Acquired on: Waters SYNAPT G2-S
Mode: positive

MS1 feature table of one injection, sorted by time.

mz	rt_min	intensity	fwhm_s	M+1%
826.9965	8.41	4.6e3	33	-
701.9818	8.41	4.5e3	24	-
134.1182	8.41	3.6e3	29	-
346.0463	8.41	3.5e3	25	-
189.1343	8.41	3.2e3	38	-
129.1390	8.41	3.2e3	21	-
457.9605	8.41	3.0e3	21	-
275.1747	8.41	2.9e3	29	-
271.1673	8.41	2.7e3	21	-
112.1124	8.41	2.6e3	21	-
506.2060	8.41	2.6e3	21	-
598.9465	8.41	2.4e3	21	-
122.0717	8.41	2.0e3	24	-
243.1701	8.41	2.0e3	21	-
835.0068	8.41	1.8e3	26	-
475.9300	8.41	1.6e3	26	-
147.9914	8.41	1.5e3	33	-
144.0482	8.41	1.1e3	21	-
290.2061	8.41	1.0e3	33	-
815.0189	8.41	9.7e2	17	-
310.1999	8.41	9.4e2	58	-
273.0047	8.47	6.8e3	38	22
255.1450	8.47	6.4e3	21	-
385.2796	8.47	4.0e3	17	-
323.1904	8.47	3.1e3	16	-
411.1634	8.47	3.0e3	26	-
298.1856	8.47	2.9e3	73	-
834.2377	8.47	2.9e3	46	64
171.1496	8.47	2.6e3	34	-
287.2438	8.47	2.5e3	17	-
400.0155	8.47	2.3e3	24	-
203.1501	8.47	1.9e3	25	-
309.2189	8.47	1.0e3	33	-
415.9971	8.53	8.7e3	38	-
664.0290	8.53	8.0e3	43	-
501.0646	8.53	7.2e3	16	-
376.0492	8.53	7.0e3	16	-
228.0975	8.53	6.5e3	12	-
241.0797	8.53	5.8e3	26	-
366.2126	8.53	4.8e3	16	-
270.0100	8.53	4.7e3	16	-
128.0182	8.53	3.8e3	34	-
233.1129	8.53	3.3e3	30	-
421.1831	8.53	3.2e3	21	-
514.2886	8.53	2.5e3	17	-
793.0430	8.53	2.2e3	21	-
666.0246	8.53	2.0e3	33	-
777.0691	8.62	1.0e4	21	-
332.1101	8.62	9.5e3	26	-
132.1023	8.62	9.1e3	21	-
148.0973	8.62	8.7e3	17	-
148.0044	8.62	7.7e3	43	-
520.3379	8.62	7.0e3	46	-
469.0481	8.62	6.0e3	16	-
648.0554	8.62	5.9e3	21	-
551.2983	8.62	5.4e3	39	-
212.1281	8.62	5.2e3	17	-
524.3689	8.62	5.0e3	47	-
522.3530	8.62	4.6e3	37	-
211.1077	8.62	4.3e3	12	-
482.2002	8.62	3.9e3	21	-
245.1244	8.62	3.9e3	26	-
395.0233	8.62	3.5e3	16	-
155.0820	8.62	3.5e3	39	-
166.0868	8.62	3.4e3	21	-
797.0524	8.62	3.2e3	21	-
383.2286	8.62	3.2e3	30	-
643.3323	8.62	2.5e3	30	-
758.5648	8.62	2.2e3	43	-
782.5648	8.62	2.2e3	16	-
165.9753	8.62	2.1e3	16	-
795.0555	8.68	9.3e3	47	-
130.0502	8.68	9.0e3	35	-
167.0819	8.68	8.1e3	22	-
206.1023	8.68	6.5e3	30	-
813.0262	8.68	6.5e3	43	-
504.2397	8.68	6.3e3	17	-
717.3207	8.68	6.2e3	30	-
292.1176	8.68	5.5e3	30	-
188.0919	8.68	4.1e3	26	-
371.1322	8.68	3.9e3	26	-
568.3375	8.68	3.5e3	42	-
123.0553	8.68	3.4e3	17	-
197.0917	8.68	3.2e3	30	-
243.0944	8.68	3.1e3	42	-
225.1234	8.68	2.6e3	46	-
580.3151	8.68	2.5e3	33	-
316.1360	8.76	1.0e4	26	-
184.0740	8.76	8.2e3	22	-
359.2624	8.76	6.4e3	30	-
141.0663	8.76	5.4e3	30	-
626.3005	8.76	5.4e3	30	-
173.0923	8.76	3.7e3	39	-
291.1548	8.76	2.3e3	42	-
179.0814	8.76	1.8e3	37	-
383.2023	8.83	1.0e4	21	-
534.2952	8.83	8.2e3	25	-
324.1286	8.83	8.2e3	17	-
229.1184	8.83	7.9e3	30	-
246.0968	8.83	7.6e3	16	-
430.3011	8.83	7.3e3	21	-
592.2088	8.83	7.2e3	21	-
291.0689	8.83	7.1e3	17	-
165.0662	8.83	7.0e3	22	-
442.1693	8.83	6.7e3	30	-
518.3192	8.83	6.0e3	34	-
412.1592	8.83	5.5e3	17	-
560.2598	8.83	5.2e3	17	-
486.3188	8.83	5.1e3	17	-
153.0661	8.83	4.9e3	30	-
558.2948	8.83	4.3e3	30	-
355.1585	8.83	4.1e3	17	-
181.0974	8.83	3.9e3	34	-
219.0974	8.83	3.6e3	35	-
311.1319	8.83	3.6e3	30	-
544.3369	8.83	3.6e3	46	-
542.3192	8.83	3.3e3	21	-
348.0125	8.83	3.2e3	17	-
309.1652	8.83	2.8e3	35	-
551.8027	8.83	2.7e3	22	-
126.0556	8.83	2.6e3	47	-
306.1182	8.91	8.1e3	17	-
234.1333	8.91	7.8e3	12	-
318.0944	8.91	7.5e3	16	-
308.2172	8.91	6.5e3	33	-
505.7748	8.91	5.2e3	39	84
222.0972	8.91	5.2e3	17	-
158.1294	8.91	4.8e3	21	-
130.0869	8.91	3.9e3	60	-
303.1196	8.91	3.1e3	33	-
652.3635	8.91	3.0e3	16	-
199.1083	8.91	2.6e3	30	-
158.0817	8.91	2.3e3	30	-
221.0857	8.97	7.6e3	12	-
217.1187	8.97	7.6e3	35	-
209.0917	8.97	7.3e3	26	-
249.1340	8.97	6.4e3	21	-
208.9783	9.03	9.3e3	17	-
209.0384	9.03	7.6e3	17	-
370.1002	9.03	6.1e3	17	-
154.1345	9.03	5.7e3	12	-
169.0610	9.03	4.9e3	42	-
178.0412	9.03	4.9e3	17	-
436.0495	9.12	1.0e4	17	-
245.1073	9.12	9.8e3	17	-
228.0804	9.12	8.7e3	21	-
236.0797	9.12	8.2e3	17	-
227.1145	9.12	8.1e3	17	-
773.3815	9.12	7.1e3	14	-
392.0607	9.12	6.3e3	17	-
567.3854	9.12	5.4e3	30	-
376.0871	9.12	4.9e3	17	-
166.9860	9.12	4.9e3	17	-
201.1178	9.12	4.3e3	21	-
255.0915	9.12	3.3e3	17	-
113.1077	9.12	3.0e3	21	-
220.1062	9.12	2.0e3	17	-
731.3961	9.18	4.7e3	22	102
655.3207	9.18	2.7e3	26	-
823.3661	9.18	2.7e3	30	-
496.2702	9.18	1.9e3	25	-
334.3383	9.18	1.2e3	26	-
213.1234	9.26	6.1e3	26	-
240.2322	9.26	5.1e3	63	-
208.1697	9.26	4.7e3	33	-
310.1758	9.26	4.3e3	42	-
369.2488	9.26	4.2e3	38	-
253.1294	9.26	4.0e3	21	-
317.2168	9.26	2.9e3	21	-
423.2575	9.26	2.6e3	21	-
194.1178	9.26	2.2e3	33	-
230.2478	9.26	2.0e3	26	-
224.1284	9.26	1.8e3	22	-
187.1443	9.26	1.6e3	30	-
514.5332	9.26	1.5e3	110	-
194.1537	9.26	1.3e3	17	-
835.3718	9.26	1.1e3	26	-
274.0352	9.32	9.9e3	12	-
684.2017	9.32	9.8e3	42	62
215.1029	9.32	7.7e3	17	-
159.1131	9.32	7.0e3	17	-
355.2622	9.32	5.9e3	21	-
283.1225	9.32	4.7e3	25	-
492.2579	9.32	4.3e3	21	-
355.0698	9.32	2.2e3	30	-
281.0497	9.32	2.1e3	22	-
169.1336	9.32	2.0e3	25	-
361.3653	9.32	1.6e3	47	-
183.0765	9.40	8.3e3	17	-
307.0435	9.40	6.9e3	33	-
203.1028	9.40	6.8e3	16	-
283.0623	9.40	6.7e3	30	-
348.0688	9.40	2.8e3	43	-
284.3307	9.40	2.4e3	54	-
752.3721	9.40	2.2e3	21	-
458.4705	9.40	1.7e3	64	-
535.2952	9.40	1.6e3	21	-
261.1442	9.47	9.8e3	12	-
132.1021	9.47	6.6e3	12	-
548.1499	9.47	3.7e3	16	-
